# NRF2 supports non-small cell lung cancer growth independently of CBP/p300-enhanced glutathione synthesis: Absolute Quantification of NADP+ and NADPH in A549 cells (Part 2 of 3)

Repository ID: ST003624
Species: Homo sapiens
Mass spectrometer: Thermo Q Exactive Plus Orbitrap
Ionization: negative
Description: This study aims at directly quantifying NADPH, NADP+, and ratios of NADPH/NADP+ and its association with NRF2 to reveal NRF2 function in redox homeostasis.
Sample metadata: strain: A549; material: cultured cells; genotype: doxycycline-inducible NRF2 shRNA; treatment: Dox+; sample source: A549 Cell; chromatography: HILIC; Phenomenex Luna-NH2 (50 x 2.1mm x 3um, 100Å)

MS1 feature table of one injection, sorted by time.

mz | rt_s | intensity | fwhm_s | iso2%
132.982 | 14 | 7.0e5 | 3 | -
76.970 | 16 | 4.2e5 | 3 | -
94.981 | 16 | 1.1e6 | 3 | -
132.982 | 17 | 6.6e5 | 3 | -
135.971 | 17 | 1.2e6 | 9 | -
94.981 | 17 | 1.2e6 | 4 | -
157.054 | 17 | 8.9e4 | 7 | -
76.970 | 18 | 4.0e5 | 1 | -
155.002 | 20 | 2.4e5 | 7 | -
492.181 | 22 | 7.0e4 | 3 | -
132.982 | 22 | 9.4e5 | 3 | -
263.098 | 22 | 8.2e4 | 2 | -
281.108 | 22 | 7.2e4 | 3 | -
582.379 | 23 | 1.7e5 | 4 | -
359.015 | 23 | 1.6e5 | 3 | -
76.970 | 23 | 3.6e5 | 3 | -
176.997 | 23 | 7.7e4 | 9 | -
150.004 | 23 | 7.3e4 | 4 | -
552.332 | 23 | 6.5e4 | 2 | -
695.313 | 23 | 2.6e5 | 5 | -
580.363 | 23 | 2.5e5 | 4 | -
554.347 | 23 | 4.6e5 | 3 | -
216.986 | 23 | 1.3e5 | 5 | -
171.103 | 23 | 7.6e4 | 3 | -
69.940 | 23 | 6.8e4 | 2 | -
311.100 | 24 | 2.7e5 | 4 | -
457.999 | 24 | 1.3e5 | 3 | -
169.087 | 24 | 8.5e4 | 3 | -
372.275 | 24 | 6.3e4 | 2 | -
125.098 | 24 | 8.3e5 | 5 | -
96.977 | 24 | 3.4e5 | 3 | -
214.145 | 24 | 2.8e5 | 5 | -
338.999 | 24 | 2.4e5 | 5 | -
320.162 | 24 | 2.3e5 | 3 | -
99.926 | 24 | 2.0e5 | 5 | -
812.495 | 24 | 1.2e5 | 3 | -
373.119 | 24 | 9.2e4 | 2 | -
524.983 | 24 | 8.9e4 | 2 | -
103.004 | 24 | 8.3e4 | 2 | -
538.999 | 24 | 3.9e5 | 4 | -
371.121 | 24 | 3.9e5 | 4 | -
621.002 | 24 | 1.7e5 | 5 | -
292.946 | 24 | 1.6e5 | 1 | -
234.922 | 24 | 1.6e5 | 2 | -
137.025 | 24 | 7.7e4 | 2 | -
240.059 | 25 | 1.7e6 | 3 | -
241.057 | 25 | 1.3e6 | 2 | -
284.991 | 25 | 1.3e6 | 5 | -
233.106 | 25 | 1.1e6 | 1 | -
488.238 | 25 | 9.3e5 | 1 | -
421.003 | 25 | 5.5e5 | 4 | -
235.103 | 25 | 4.2e5 | 1 | -
283.029 | 25 | 4.1e5 | 5 | -
795.505 | 25 | 3.3e5 | 1 | -
303.000 | 25 | 3.3e5 | 3 | -
260.125 | 25 | 3.2e5 | 1 | -
458.277 | 25 | 2.6e5 | 2 | -
313.079 | 25 | 2.3e5 | 3 | -
433.229 | 25 | 2.2e5 | 1 | -
218.964 | 25 | 1.9e5 | 2 | -
235.084 | 25 | 1.9e5 | 2 | -
208.065 | 25 | 1.7e5 | 1 | -
404.234 | 25 | 1.5e5 | 2 | -
228.161 | 25 | 1.1e5 | 3 | -
809.520 | 25 | 1.5e6 | 2 | 11
93.563 | 25 | 5.8e5 | 3 | -
358.212 | 25 | 3.5e5 | 3 | -
247.171 | 25 | 2.3e5 | 2 | -
149.010 | 25 | 1.6e5 | 4 | -
86.025 | 25 | 1.2e5 | 2 | -
417.251 | 25 | 1.6e6 | 3 | -
216.124 | 25 | 7.8e5 | 4 | -
414.262 | 25 | 6.9e5 | 3 | -
289.178 | 25 | 3.7e5 | 2 | -
297.047 | 25 | 1.9e5 | 3 | -
390.240 | 25 | 1.9e5 | 3 | -
168.103 | 25 | 1.6e5 | 4 | -
376.225 | 25 | 1.3e5 | 3 | -
512.227 | 26 | 1.9e6 | 4 | -
366.994 | 26 | 8.6e5 | 4 | -
91.030 | 26 | 6.2e5 | 3 | -
569.232 | 26 | 5.5e5 | 2 | -
372.229 | 26 | 4.3e5 | 2 | -
315.183 | 26 | 3.8e5 | 4 | -
485.396 | 26 | 3.4e5 | 2 | -
271.167 | 26 | 2.7e5 | 3 | -
241.039 | 26 | 2.5e5 | 4 | -
126.997 | 26 | 2.3e5 | 5 | -
198.114 | 26 | 1.9e5 | 2 | -
165.041 | 26 | 1.8e5 | 5 | -
108.569 | 26 | 1.6e5 | 3 | -
467.005 | 26 | 1.5e5 | 4 | -
436.965 | 26 | 1.3e5 | 2 | -
357.240 | 26 | 1.2e5 | 3 | -
156.054 | 26 | 1.2e5 | 3 | -
401.266 | 26 | 9.2e5 | 4 | -
112.986 | 26 | 9.0e5 | 7 | -
448.998 | 26 | 8.8e5 | 4 | -
523.329 | 26 | 8.1e5 | 5 | -
485.313 | 26 | 7.4e5 | 3 | -
